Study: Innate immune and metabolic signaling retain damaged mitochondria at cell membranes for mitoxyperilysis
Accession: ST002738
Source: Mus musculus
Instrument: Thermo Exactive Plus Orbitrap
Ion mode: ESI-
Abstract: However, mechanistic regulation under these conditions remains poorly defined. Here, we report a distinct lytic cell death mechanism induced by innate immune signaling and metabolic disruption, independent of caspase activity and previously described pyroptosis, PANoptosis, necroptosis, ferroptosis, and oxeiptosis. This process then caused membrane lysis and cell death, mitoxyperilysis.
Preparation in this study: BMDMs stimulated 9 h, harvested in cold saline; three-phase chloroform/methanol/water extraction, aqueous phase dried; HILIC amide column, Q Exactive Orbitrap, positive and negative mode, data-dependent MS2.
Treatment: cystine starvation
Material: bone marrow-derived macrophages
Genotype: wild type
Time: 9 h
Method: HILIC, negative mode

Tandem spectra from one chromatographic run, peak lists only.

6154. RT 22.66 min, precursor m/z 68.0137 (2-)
```text
50.0030 ... 55%
65.9981 ... 2%
68.0137 ... 100%
```

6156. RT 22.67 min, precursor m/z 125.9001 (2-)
```text
125.8999 ... 100%
126.0309 ... 1%
```

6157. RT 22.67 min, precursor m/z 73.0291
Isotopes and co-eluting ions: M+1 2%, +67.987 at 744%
```text
58.9359 ... 1%
73.0291 ... 100%
```

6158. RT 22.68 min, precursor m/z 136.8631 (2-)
```text
59.0133 ... 2%
78.9587 ... 1%
91.6330 ... 3%
92.9770 ... 2%
93.0345 ... 2%
136.8629 ... 100%
```

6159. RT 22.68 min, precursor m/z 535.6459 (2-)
```text
78.9587 ... 93%
140.0119 ... 100%
395.4921 ... 7%
470.8784 ... 6%
505.1212 ... 42%
535.6466 ... 92%
619.0153 ... 7%
726.1883 ... 8%
787.2451 ... 25%
857.6370 ... 7%
908.7242 ... 6%
931.2861 ... 19%
968.6144 ... 7%
1030.2292 ... 8%
```

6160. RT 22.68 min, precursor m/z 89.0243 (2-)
```text
50.5546 ... 2%
52.9024 ... 2%
56.8957 ... 2%
59.0132 ... 13%
63.4016 ... 2%
65.3420 ... 2%
89.0243 ... 100%
94.0741 ... 2%
95.3942 ... 2%
96.4766 ... 3%
```

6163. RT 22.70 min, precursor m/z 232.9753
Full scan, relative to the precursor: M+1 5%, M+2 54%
```text
59.0133 ... 100%
188.9857 ... 7%
```

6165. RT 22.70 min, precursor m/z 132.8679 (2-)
```text
63.5840 ... 1%
71.0135 ... 1%
96.9697 ... 2%
115.0037 ... 3%
132.8680 ... 100%
```

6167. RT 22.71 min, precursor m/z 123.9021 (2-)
```text
74.1169 ... 1%
82.0409 ... 1%
123.9022 ... 100%
```

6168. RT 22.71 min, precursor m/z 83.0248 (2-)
```text
50.0506 ... 1%
54.5670 ... 1%
65.0140 ... 9%
65.9981 ... 2%
66.5137 ... 1%
68.0012 ... 8%
68.9493 ... 1%
81.0342 ... 1%
83.0249 ... 100%
91.6334 ... 1%
91.7100 ... 1%
91.9833 ... 1%
92.0612 ... 1%
```

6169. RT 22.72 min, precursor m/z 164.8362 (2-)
```text
164.8363 ... 100%
164.8955 ... 1%
```

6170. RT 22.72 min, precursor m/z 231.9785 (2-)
```text
59.0133 ... 100%
187.9888 ... 8%
```

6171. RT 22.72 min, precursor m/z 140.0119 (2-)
```text
78.9588 ... 100%
140.0119 ... 8%
```

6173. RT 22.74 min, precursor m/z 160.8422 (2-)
```text
160.8423 ... 100%
160.8927 ... 1%
```

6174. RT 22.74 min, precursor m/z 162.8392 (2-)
```text
162.8393 ... 100%
162.8935 ... 1%
```

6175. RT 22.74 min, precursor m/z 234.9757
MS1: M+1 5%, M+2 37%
```text
59.0133 ... 100%
131.9728 ... 8%
175.9627 ... 7%
```

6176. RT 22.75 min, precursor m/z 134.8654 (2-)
```text
134.8655 ... 100%
135.0451 ... 1%
```

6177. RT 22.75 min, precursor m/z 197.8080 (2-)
```text
160.8423 ... 38%
162.8393 ... 100%
197.8082 ... 64%
```

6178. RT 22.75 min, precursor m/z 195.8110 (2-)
```text
160.8422 ... 100%
195.8111 ... 45%
```

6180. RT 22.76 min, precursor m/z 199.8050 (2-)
```text
162.8392 ... 100%
164.8362 ... 99%
199.8052 ... 90%
```

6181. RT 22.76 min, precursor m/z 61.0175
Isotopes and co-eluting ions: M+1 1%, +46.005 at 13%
```text
61.0176 ... 100%
```

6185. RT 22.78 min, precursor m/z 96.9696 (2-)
```text
78.9588 ... 100%
96.9696 ... 22%
```

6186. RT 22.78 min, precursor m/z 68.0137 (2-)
```text
50.0030 ... 58%
65.9980 ... 3%
68.0137 ... 100%
```

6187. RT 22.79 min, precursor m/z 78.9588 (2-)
```text
62.9636 ... 1%
78.9588 ... 100%
```

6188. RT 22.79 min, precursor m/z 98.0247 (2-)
```text
52.0845 ... 1%
58.8493 ... 1%
59.8718 ... 1%
65.2244 ... 1%
65.3707 ... 1%
67.8956 ... 1%
68.3112 ... 1%
68.6923 ... 1%
70.0293 ... 2%
77.9244 ... 1%
80.0138 ... 2%
98.0247 ... 100%
99.5583 ... 1%
109.9331 ... 1%
```

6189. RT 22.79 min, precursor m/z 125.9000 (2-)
```text
125.8999 ... 100%
```

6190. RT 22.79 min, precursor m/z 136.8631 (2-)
```text
59.0132 ... 2%
78.9587 ... 2%
92.9769 ... 2%
93.0346 ... 1%
119.0251 ... 1%
136.8629 ... 100%
```

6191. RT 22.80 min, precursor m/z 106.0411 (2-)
```text
61.6069 ... 1%
64.0187 ... 9%
65.0141 ... 12%
79.0298 ... 1%
91.6322 ... 1%
102.3467 ... 1%
102.9710 ... 1%
106.0411 ... 100%
108.5805 ... 1%
```

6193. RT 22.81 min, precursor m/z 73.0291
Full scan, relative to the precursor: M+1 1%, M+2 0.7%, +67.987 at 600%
```text
52.1300 ... 1%
52.5698 ... 1%
54.9845 ... 1%
56.1379 ... 1%
57.1050 ... 1%
60.3387 ... 1%
73.0291 ... 100%
```

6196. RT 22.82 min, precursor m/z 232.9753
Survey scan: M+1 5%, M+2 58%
```text
59.0133 ... 100%
188.9857 ... 7%
```
